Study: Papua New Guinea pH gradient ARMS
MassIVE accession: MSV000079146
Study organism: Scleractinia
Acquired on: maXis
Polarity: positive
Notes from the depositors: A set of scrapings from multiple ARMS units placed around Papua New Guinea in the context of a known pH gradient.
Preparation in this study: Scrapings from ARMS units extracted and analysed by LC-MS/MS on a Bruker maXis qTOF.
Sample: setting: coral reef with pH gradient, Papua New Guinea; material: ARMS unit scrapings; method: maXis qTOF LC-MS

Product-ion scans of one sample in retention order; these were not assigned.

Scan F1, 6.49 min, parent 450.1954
450.1992 : 9999 / 448.2200 : 915 / 417.7656 : 851 / 414.1953 : 726 / 409.2588 : 804 / 405.1744 : 1088 / 365.2744 : 773 / 337.1576 : 726 / 331.1766 : 947 / 280.9725 : 710 / 248.8866 : 773 / 240.1129 : 678 / 221.0388 : 757 / 131.0809 : 820

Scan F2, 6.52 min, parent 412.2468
397.2361 : 9999 / 304.2024 : 6308 / 287.2627 : 7499 / 278.1842 : 6430 / 272.9807 : 6069 / 270.2518 : 6664 / 245.2567 : 6308 / 216.9425 : 6664 / 203.1802 : 7143 / 169.0440 : 6430 / 161.1354 : 8212 / 157.1075 : 8095 / 137.1282 : 6308 / 132.0879 : 9047

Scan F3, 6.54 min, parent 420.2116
420.2148 : 9999 / 322.1541 : 1600 / 321.1415 : 4284 / 317.6564 : 1686 / 315.2454 : 1543 / 277.1296 : 1686 / 251.9435 : 1857 / 232.9237 : 1658 / 221.0579 : 6201 / 203.0448 : 2800 / 184.0784 : 1828 / 147.9863 : 1800 / 146.9779 : 5400 / 129.0904 : 1886

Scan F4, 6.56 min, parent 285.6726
277.1703 : 1918 / 273.0035 : 2712 / 271.1127 : 1781 / 254.9921 : 4055 / 252.0318 : 1836 / 210.9703 : 2329 / 208.0146 : 2356 / 184.0732 : 6054 / 180.9541 : 2932 / 162.9452 : 3152 / 161.0393 : 1918 / 156.0352 : 1836 / 112.9920 : 2575 / 104.1071 : 9999

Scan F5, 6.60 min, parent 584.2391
584.2438 : 4340 / 519.3495 : 1332 / 518.3573 : 2042 / 459.2824 : 3449 / 457.2734 : 1241 / 457.1448 : 1119 / 437.2342 : 1346 / 294.9489 : 1059 / 265.2567 : 1633 / 201.1273 : 1028 / 184.0716 : 4206 / 162.9511 : 1059 / 124.9996 : 1936 / 104.1070 : 9999

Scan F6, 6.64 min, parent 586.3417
519.3550 : 2517 / 518.3618 : 6508 / 486.7637 : 1233 / 460.2238 : 1250 / 459.2856 : 9999 / 438.2391 : 1283 / 437.2430 : 1753 / 417.3471 : 876 / 321.1420 : 893 / 184.9528 : 925 / 184.0714 : 1704 / 132.1061 : 876 / 128.9548 : 942 / 104.1077 : 6005

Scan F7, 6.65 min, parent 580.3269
580.3334 : 1559 / 521.2943 : 1385 / 518.3580 : 1861 / 475.2538 : 2944 / 459.2859 : 1515 / 286.0419 : 2057 / 268.0250 : 1321 / 222.9130 : 1515 / 220.9444 : 1341 / 218.9668 : 1277 / 202.0775 : 1579 / 162.9475 : 2553 / 105.1128 : 1299 / 104.1063 : 9999

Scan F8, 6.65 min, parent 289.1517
228.9780 : 3886 / 213.9598 : 1988 / 198.9646 : 2700 / 192.9565 : 2285 / 184.0721 : 9999 / 180.9556 : 3056 / 162.9439 : 7626 / 156.9440 : 2225 / 139.0306 : 3413 / 136.9294 : 6943 / 130.0169 : 1988 / 121.0166 : 2729 / 112.9906 : 3857 / 104.1087 : 5903

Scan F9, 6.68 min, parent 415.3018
415.3044 : 9999 / 382.2408 : 1177 / 349.2281 : 1363 / 298.6872 : 1417 / 287.1241 : 1203 / 233.0905 : 1337 / 231.1137 : 1177 / 228.9765 : 1417 / 207.9962 : 1792 / 161.1402 : 1390 / 158.9674 : 1256 / 136.0441 : 1550 / 127.0386 : 1577 / 126.0245 : 1498

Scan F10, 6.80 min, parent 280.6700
254.9978 : 2096 / 228.9749 : 2440 / 226.0140 : 2467 / 208.0057 : 3686 / 198.9707 : 2281 / 192.9566 : 4270 / 184.0714 : 9999 / 180.9556 : 2998 / 162.9451 : 3899 / 150.0430 : 2069 / 149.0227 : 8539 / 132.0352 : 1963 / 112.9902 : 9413 / 104.1085 : 8539

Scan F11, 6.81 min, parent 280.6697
210.9675 : 4545 / 208.0031 : 4091 / 198.9640 : 5947 / 192.9634 : 3371 / 184.0735 : 9584 / 180.9795 : 2766 / 180.9580 : 4470 / 149.0232 : 6630 / 139.0317 : 2917 / 131.0048 : 3598 / 113.9939 : 2954 / 112.9914 : 4091 / 111.1245 : 2727 / 104.1068 : 9999

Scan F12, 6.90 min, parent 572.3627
532.3750 : 1758 / 514.2921 : 3305 / 513.2957 : 9999 / 500.8486 : 1355 / 479.2924 : 984 / 473.3245 : 1404 / 445.2736 : 1064 / 434.2325 : 984 / 367.3176 : 1420 / 283.1953 : 1000 / 266.0538 : 1032 / 158.9673 : 1113 / 146.9805 : 2661 / 104.1078 : 5693

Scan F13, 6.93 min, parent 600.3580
533.3729 : 2069 / 532.3719 : 8549 / 475.3120 : 606 / 474.3012 : 2033 / 473.2985 : 9999 / 451.2538 : 1216 / 105.1108 : 649 / 104.1069 : 4167

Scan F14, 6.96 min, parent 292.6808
254.9902 : 4397 / 240.0349 : 1925 / 228.9754 : 3420 / 226.0111 : 2988 / 216.9778 : 2644 / 210.9656 : 5000 / 198.9718 : 2614 / 192.9513 : 4914 / 184.0721 : 9999 / 167.0435 : 2184 / 137.0038 : 1867 / 136.9316 : 3247 / 131.0020 : 1781 / 104.1069 : 4482

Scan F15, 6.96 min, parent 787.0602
785.5128 : 1537 / 784.5635 : 1335 / 784.0654 : 2418 / 740.3212 : 1385 / 634.9131 : 1561 / 600.3752 : 1461 / 600.3391 : 1385 / 534.3784 : 2494 / 533.3792 : 4482 / 532.3709 : 9999 / 509.0255 : 1435 / 402.2692 : 1435 / 226.9531 : 1965 / 104.1039 : 2971

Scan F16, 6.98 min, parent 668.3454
533.3846 : 2622 / 532.3683 : 9999 / 485.3236 : 1935 / 473.2991 : 2820 / 468.7715 : 2065 / 398.8811 : 2032 / 392.8860 : 1836 / 351.1943 : 2032 / 324.7214 : 1705 / 288.9308 : 2851 / 259.9344 : 1540 / 243.9458 : 1672 / 210.0706 : 1573 / 104.1078 : 4523

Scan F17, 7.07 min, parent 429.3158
429.3174 : 9999 / 415.2862 : 658 / 399.1700 : 947 / 373.2428 : 1075 / 358.2588 : 626 / 322.2112 : 787 / 257.1112 : 706 / 255.1212 : 690 / 253.0585 : 658 / 179.0986 : 835 / 162.1010 : 610 / 159.9644 : 947 / 158.9679 : 2086 / 155.0591 : 995

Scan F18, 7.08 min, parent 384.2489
382.4149 : 8276 / 382.3370 : 6205 / 343.1539 : 9999 / 304.2980 : 8793 / 302.3500 : 8622 / 298.8890 : 6894 / 267.1902 : 7240 / 261.0739 : 9135 / 216.8915 : 7411 / 189.0067 : 4482 / 173.0828 : 7070 / 145.1057 : 8446 / 123.0414 : 5170 / 122.0412 : 5688

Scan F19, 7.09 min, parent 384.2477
338.3814 : 6816 / 337.1451 : 9696 / 303.2156 : 4243 / 215.9135 : 9242 / 210.9678 : 9696 / 169.1206 : 5908 / 165.0791 : 9999 / 137.9863 : 8183 / 129.0694 : 7421 / 109.1024 : 7118

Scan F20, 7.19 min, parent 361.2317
347.0231 : 1548 / 341.1496 : 1795 / 340.1799 : 1672 / 319.1944 : 1703 / 315.1630 : 9999 / 304.1367 : 1703 / 303.1310 : 2167 / 232.0742 : 1826 / 198.9721 : 2074 / 158.9677 : 1455 / 149.0250 : 2384 / 121.1050 : 1765 / 109.0636 : 1888 / 97.9657 : 1610

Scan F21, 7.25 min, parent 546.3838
546.3813 : 1603 / 489.3212 : 937 / 488.3169 : 2776 / 487.3160 : 9999 / 486.3036 : 835 / 485.6913 : 564 / 485.3071 : 711 / 443.2779 : 643 / 418.8514 : 632 / 406.8216 : 734 / 271.8727 : 655 / 262.8879 : 587 / 184.0720 : 937 / 104.1066 : 4548

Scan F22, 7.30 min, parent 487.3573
487.3605 : 9999 / 485.4281 : 629 / 471.3165 : 668 / 429.2691 : 642 / 419.2995 : 629 / 399.3099 : 773 / 367.1987 : 629 / 355.3384 : 826 / 348.9261 : 629 / 306.2388 : 786 / 300.8988 : 629 / 184.0709 : 655 / 170.9844 : 695 / 107.9727 : 616

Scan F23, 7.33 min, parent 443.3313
443.3335 : 9999 / 401.1821 : 826 / 373.2404 : 1219 / 358.2413 : 1095 / 346.1812 : 826 / 339.1521 : 1280 / 288.9174 : 868 / 224.0761 : 1240 / 220.9352 : 1012 / 191.0238 : 1405 / 184.0686 : 1426 / 183.1005 : 1280 / 182.0356 : 1219 / 91.0559 : 1033

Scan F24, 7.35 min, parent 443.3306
443.3357 : 9999 / 385.1918 : 1019 / 341.9023 : 1189 / 329.1112 : 1146 / 301.1096 : 1104 / 282.1709 : 1210 / 274.1485 : 1019 / 240.9613 : 1125 / 236.1232 : 1252 / 229.1358 : 1125 / 184.0764 : 892 / 181.0834 : 1104 / 167.1032 : 1528 / 115.0734 : 1380

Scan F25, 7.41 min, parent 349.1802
349.1796 : 9999 / 347.2517 : 2109 / 319.0190 : 578 / 305.1498 : 1462 / 293.1202 : 748 / 287.0494 : 1157 / 285.1676 : 1599 / 257.0544 : 1496 / 219.0752 : 1122 / 183.0653 : 1666 / 160.0001 : 544 / 130.9987 : 1293

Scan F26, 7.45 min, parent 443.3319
443.3358 : 9999 / 409.2869 : 714 / 375.1841 : 980 / 367.0224 : 898 / 357.2386 : 1102 / 342.9083 : 694 / 324.8615 : 816 / 317.0781 : 1000 / 307.0585 : 980 / 295.1071 : 837 / 185.0528 : 1204 / 175.0396 : 1388 / 171.0394 : 1266 / 107.9667 : 857

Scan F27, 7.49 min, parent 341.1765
341.1764 : 9999 / 251.0889 : 1020 / 211.0594 : 1272 / 184.0393 : 1514 / 183.0309 : 1525 / 177.0570 : 1184 / 175.0413 : 1140 / 165.0276 : 1009 / 145.0283 : 1042 / 119.0848 : 1743 / 111.9820 : 1393 / 105.0715 : 1118 / 105.0037 : 1009 / 97.9686 : 1009

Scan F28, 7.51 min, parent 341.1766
341.1772 : 9999 / 305.2782 : 1517 / 238.0838 : 1747 / 229.0753 : 2597 / 223.0655 : 1471 / 193.0534 : 2137 / 184.0422 : 3310 / 166.0243 : 1379 / 165.0487 : 1586 / 133.0994 : 1747 / 129.9946 : 2137 / 111.9894 : 1379 / 105.0104 : 1701 / 97.9712 : 1426

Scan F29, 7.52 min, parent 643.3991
577.4207 : 659 / 570.0508 : 586 / 479.2781 : 426 / 361.2225 : 530 / 359.1899 : 1020 / 357.2354 : 498 / 343.2242 : 594 / 343.1871 : 578 / 342.1829 : 3493 / 341.1780 : 9999 / 193.8171 : 562 / 183.9845 : 482 / 162.2026 : 434 / 107.9706 : 474

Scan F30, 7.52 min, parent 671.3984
625.3677 : 881 / 459.1085 : 1122 / 362.8759 : 945 / 362.2596 : 1089 / 355.2145 : 850 / 349.2065 : 961 / 348.1982 : 1330 / 347.3108 : 881 / 347.1963 : 9999 / 253.1380 : 978 / 226.9597 : 865 / 184.0682 : 1009 / 109.0985 : 1074 / 80.9196 : 929

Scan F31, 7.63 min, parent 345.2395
273.1413 : 2043 / 271.1648 : 2425 / 201.1256 : 2807 / 183.1151 : 2588 / 179.1430 : 9999 / 173.0979 : 3325 / 171.1095 : 1880 / 169.1009 : 2098 / 159.1178 : 3215 / 157.0995 : 2807 / 133.0990 : 3596 / 109.0654 : 1880 / 99.0835 : 1908 / 95.0874 : 1961

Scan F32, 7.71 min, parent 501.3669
501.3743 : 9999 / 415.2183 : 1424 / 367.1858 : 1487 / 365.2587 : 1297 / 361.2153 : 1456 / 333.2837 : 1582 / 301.2271 : 1645 / 300.9094 : 1582 / 299.1986 : 1645 / 252.8756 : 1329 / 209.0736 : 1361 / 197.1145 : 1677 / 194.9327 : 1297 / 158.9592 : 1898

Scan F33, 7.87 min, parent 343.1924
343.1929 : 9999 / 263.0883 : 2551 / 235.1366 : 2700 / 211.1247 : 2167 / 191.0410 : 2254 / 185.0492 : 3352 / 179.0406 : 2374 / 171.0340 : 2612 / 157.1008 : 3144 / 145.0989 : 2641 / 119.0843 : 4480 / 119.0167 : 2998 / 109.1020 : 2522 / 107.0875 : 2374

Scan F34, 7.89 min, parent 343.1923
343.1917 : 9999 / 265.1380 : 1028 / 263.0959 : 1417 / 233.1290 : 1028 / 223.0602 : 1059 / 205.0534 : 1401 / 147.1163 : 1557 / 147.0497 : 1012 / 135.1147 : 997 / 119.0167 : 1355 / 111.9805 : 1604 / 105.0696 : 1371 / 105.0054 : 997 / 91.0542 : 1838

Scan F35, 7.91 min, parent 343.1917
343.1924 : 9999 / 230.1312 : 1817 / 223.0612 : 1525 / 211.0871 : 1583 / 211.0669 : 2112 / 210.0532 : 1642 / 184.0388 : 1554 / 152.0141 : 1554 / 147.1148 : 1877 / 147.0472 : 1642 / 145.0941 : 1700 / 133.1005 : 1877 / 109.1003 : 2112 / 95.0871 : 1817

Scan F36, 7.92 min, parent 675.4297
653.4420 : 1207 / 541.1228 : 1046 / 459.1775 : 1106 / 395.8936 : 1086 / 362.9310 : 965 / 350.2126 : 1670 / 349.2119 : 9999 / 344.1990 : 1046 / 343.1902 : 1106 / 265.9692 : 945 / 226.9478 : 2534 / 217.1120 : 1046 / 200.9501 : 2737 / 129.9849 : 1026

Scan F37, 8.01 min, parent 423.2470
394.2315 : 5073 / 393.2273 : 9130 / 383.2525 : 5942 / 361.3094 : 4638 / 329.2119 : 5507 / 311.2638 : 6664 / 306.2630 : 5795 / 295.1849 : 4638 / 291.1605 : 9999 / 290.8889 : 5073 / 250.1168 : 7245 / 226.9446 : 6664 / 220.9317 : 7245 / 168.9320 : 6376

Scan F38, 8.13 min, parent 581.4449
516.3514 : 522 / 488.1304 : 485 / 453.2404 : 504 / 443.1680 : 989 / 315.2214 : 532 / 314.2119 : 2062 / 313.2075 : 9999 / 226.9465 : 802 / 184.0717 : 1977 / 158.9592 : 541 / 121.0972 : 476 / 121.0578 : 485 / 107.9680 : 532 / 104.1093 : 485

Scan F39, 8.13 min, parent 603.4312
603.4362 : 2881 / 543.3422 : 997 / 532.2045 : 870 / 358.9698 : 934 / 323.1468 : 839 / 314.2100 : 1914 / 313.2092 : 9999 / 310.2344 : 886 / 262.9139 : 839 / 226.9555 : 1186 / 199.1496 : 965 / 184.0695 : 2184 / 136.1174 : 854 / 104.1072 : 1772

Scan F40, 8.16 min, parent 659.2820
659.2886 : 9999 / 561.3636 : 1096 / 528.3838 : 1941 / 480.8949 : 1141 / 472.8375 : 1256 / 352.2244 : 2807 / 351.2284 : 4497 / 345.1843 : 1346 / 321.9003 : 1073 / 299.8633 : 1164 / 259.9269 : 1233 / 226.9412 : 1073 / 187.0662 : 1233 / 184.0705 : 1416

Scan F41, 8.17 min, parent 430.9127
429.3241 : 3242 / 429.2579 : 1926 / 428.3044 : 1588 / 364.2296 : 4087 / 363.2230 : 6078 / 345.1178 : 1588 / 288.2332 : 2095 / 267.2225 : 1554 / 226.9489 : 9999 / 215.1392 : 1756 / 176.9741 : 1689 / 158.9610 : 5576 / 123.0435 : 2364 / 95.0851 : 1689

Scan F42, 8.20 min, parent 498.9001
497.3217 : 1899 / 496.3648 : 1504 / 480.2067 : 1531 / 457.3491 : 1610 / 443.8015 : 1610 / 387.2979 : 1399 / 365.2351 : 2085 / 363.2257 : 9999 / 294.9936 : 1451 / 294.9438 : 1583 / 290.9263 : 1424 / 235.1821 : 1926 / 226.9512 : 6225 / 158.9618 : 3193

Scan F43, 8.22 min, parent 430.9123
428.3036 : 1278 / 387.7467 : 1055 / 382.0656 : 1501 / 375.1841 : 1136 / 365.2368 : 2373 / 364.2273 : 1582 / 363.2267 : 5131 / 294.9426 : 1156 / 267.2657 : 1217 / 266.1573 : 1177 / 227.9504 : 1075 / 226.9475 : 3591 / 158.9630 : 9999 / 90.9760 : 994

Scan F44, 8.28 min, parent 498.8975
497.3281 : 1373 / 497.2432 : 1433 / 483.2395 : 1553 / 453.1974 : 1164 / 441.1820 : 1731 / 415.2951 : 1433 / 313.2025 : 1791 / 301.2128 : 1612 / 294.8987 : 1642 / 226.9518 : 3374 / 220.9265 : 1791 / 184.8905 : 1940 / 158.9627 : 9999 / 90.9774 : 2568

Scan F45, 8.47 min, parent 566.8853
565.3151 : 1109 / 527.3341 : 1599 / 522.2192 : 597 / 507.2469 : 746 / 349.9499 : 853 / 337.1063 : 938 / 266.2096 : 917 / 227.9429 : 789 / 226.9510 : 9999 / 218.9106 : 725 / 191.0540 : 895 / 176.9966 : 1172 / 158.9633 : 2175 / 90.9780 : 895

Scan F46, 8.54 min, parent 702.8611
699.4732 : 1810 / 660.2827 : 1160 / 588.1448 : 1299 / 566.9055 : 1067 / 498.9257 : 1252 / 430.9195 : 2390 / 401.9593 : 1438 / 362.9277 : 2088 / 362.7072 : 1160 / 360.8750 : 1044 / 267.9005 : 1044 / 262.9236 : 1021 / 226.9499 : 9999 / 158.9621 : 1114

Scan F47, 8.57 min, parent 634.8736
632.2766 : 1968 / 575.3058 : 1460 / 571.0271 : 2729 / 500.1810 : 1523 / 404.9142 : 1936 / 368.8817 : 1523 / 347.2265 : 1428 / 323.2352 : 1428 / 227.9538 : 1809 / 226.9502 : 9999 / 162.9949 : 1809 / 158.9775 : 2063 / 155.0052 : 1650 / 125.0946 : 1777

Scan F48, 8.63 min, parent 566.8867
565.3726 : 1362 / 565.2948 : 1313 / 565.1265 : 1241 / 503.2750 : 1460 / 497.2035 : 1144 / 425.1980 : 1119 / 411.2222 : 1167 / 294.8613 : 1144 / 226.9505 : 9999 / 213.1600 : 1387 / 195.0972 : 1338 / 159.1331 : 1289 / 158.9612 : 3601 / 104.1102 : 1509

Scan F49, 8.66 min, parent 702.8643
635.3526 : 1098 / 634.1241 : 1310 / 472.9175 : 1137 / 430.9125 : 1579 / 362.9268 : 2042 / 337.9290 : 1233 / 294.9320 : 1329 / 285.9920 : 1059 / 226.9513 : 9999 / 198.9941 : 1059 / 193.1257 : 1349 / 191.1421 : 2292 / 184.0713 : 1137 / 158.9629 : 1753

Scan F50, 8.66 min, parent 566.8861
565.3625 : 1152 / 564.3597 : 1008 / 533.8396 : 1152 / 488.8862 : 1049 / 451.2545 : 926 / 385.2299 : 1152 / 227.9507 : 1317 / 226.9492 : 9999 / 221.1483 : 926 / 197.1371 : 947 / 184.0713 : 987 / 165.0900 : 1008 / 158.9615 : 4711 / 147.1173 : 926

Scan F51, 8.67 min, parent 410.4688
410.4728 : 9999 / 408.3332 : 1128 / 335.2198 : 429 / 301.1412 : 1286 / 299.1173 : 474 / 296.1816 : 1196 / 222.1438 : 1128 / 192.1449 : 1286 / 173.0808 : 1241 / 129.9895 : 1038 / 107.9667 : 1625

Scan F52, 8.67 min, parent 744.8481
650.9023 : 1167 / 472.9156 : 1578 / 434.8839 : 1099 / 430.9106 : 1007 / 404.9171 : 1053 / 386.2381 : 1899 / 385.2353 : 9999 / 382.2412 : 1007 / 362.2605 : 1418 / 336.9262 : 3523 / 294.9242 : 1053 / 268.9439 : 1099 / 226.9482 : 1190 / 200.9517 : 4143

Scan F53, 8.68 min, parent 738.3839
738.3939 : 9999 / 649.5524 : 1695 / 587.3879 : 1626 / 430.9004 : 1626 / 398.9070 : 2387 / 395.9217 : 1626 / 381.3107 : 1661 / 379.9179 : 2007 / 378.9138 : 1937 / 288.9208 : 2007 / 265.9713 : 1799 / 230.1042 : 1695 / 229.1150 : 2942 / 226.9523 : 4775

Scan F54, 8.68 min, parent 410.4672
410.4723 : 9999 / 371.1440 : 649 / 277.1060 : 665 / 273.1184 : 746 / 267.0708 : 828 / 239.0470 : 746 / 223.0941 : 698 / 213.0406 : 519 / 186.2160 : 601 / 161.0568 : 844 / 149.0791 : 714

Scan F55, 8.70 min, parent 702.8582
619.0194 : 1033 / 610.8762 : 951 / 573.8976 : 721 / 570.8741 : 885 / 498.9259 : 853 / 430.9085 : 1443 / 385.2311 : 738 / 371.1591 : 901 / 362.9277 : 951 / 362.8535 : 787 / 278.8911 : 803 / 226.9520 : 9999 / 158.9672 : 1540 / 106.9660 : 770

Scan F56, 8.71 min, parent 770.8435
736.8357 : 1946 / 641.8196 : 1811 / 624.8611 : 1510 / 498.9259 : 1443 / 498.8814 : 1778 / 472.3979 : 1510 / 387.2298 : 1711 / 362.9250 : 7216 / 357.1758 : 1611 / 294.9412 : 5468 / 241.1160 : 1443 / 227.9505 : 2583 / 226.9521 : 9999 / 200.9443 : 1410

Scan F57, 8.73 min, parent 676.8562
579.1169 : 2201 / 454.8642 : 2071 / 440.8980 : 1554 / 373.2062 : 1715 / 362.9051 : 1554 / 340.8295 : 1521 / 337.9331 : 2168 / 336.9330 : 4272 / 268.9452 : 1974 / 226.9443 : 3625 / 200.9524 : 9999 / 175.1135 : 2168 / 173.0784 : 1586 / 121.1070 : 2201

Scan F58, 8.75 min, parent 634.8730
632.4835 : 2374 / 556.3986 : 1540 / 492.3033 : 1465 / 447.8961 : 1161 / 428.8379 : 1161 / 365.1988 : 1262 / 362.9191 : 2676 / 352.9165 : 1692 / 258.1028 : 1237 / 226.9513 : 9999 / 196.0658 : 1288 / 184.0753 : 5405 / 158.9618 : 2348 / 106.1118 : 1465

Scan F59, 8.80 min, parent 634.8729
614.4514 : 1102 / 549.3395 : 1102 / 517.8790 : 1423 / 362.9249 : 2104 / 361.2375 : 1122 / 227.9581 : 2124 / 226.9497 : 9999 / 201.1470 : 1723 / 200.0646 : 1162 / 185.0658 : 1082 / 184.0730 : 1483 / 158.9632 : 3366 / 124.0790 : 1162 / 104.1055 : 1603

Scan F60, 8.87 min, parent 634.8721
449.4416 : 814 / 436.8565 : 871 / 363.9093 : 771 / 362.9260 : 1371 / 294.9675 : 729 / 294.9440 : 914 / 227.9524 : 1257 / 226.9927 : 743 / 226.9510 : 9999 / 226.7738 : 814 / 184.0701 : 1014 / 177.0275 : 857 / 158.9630 : 914 / 104.1078 : 1000
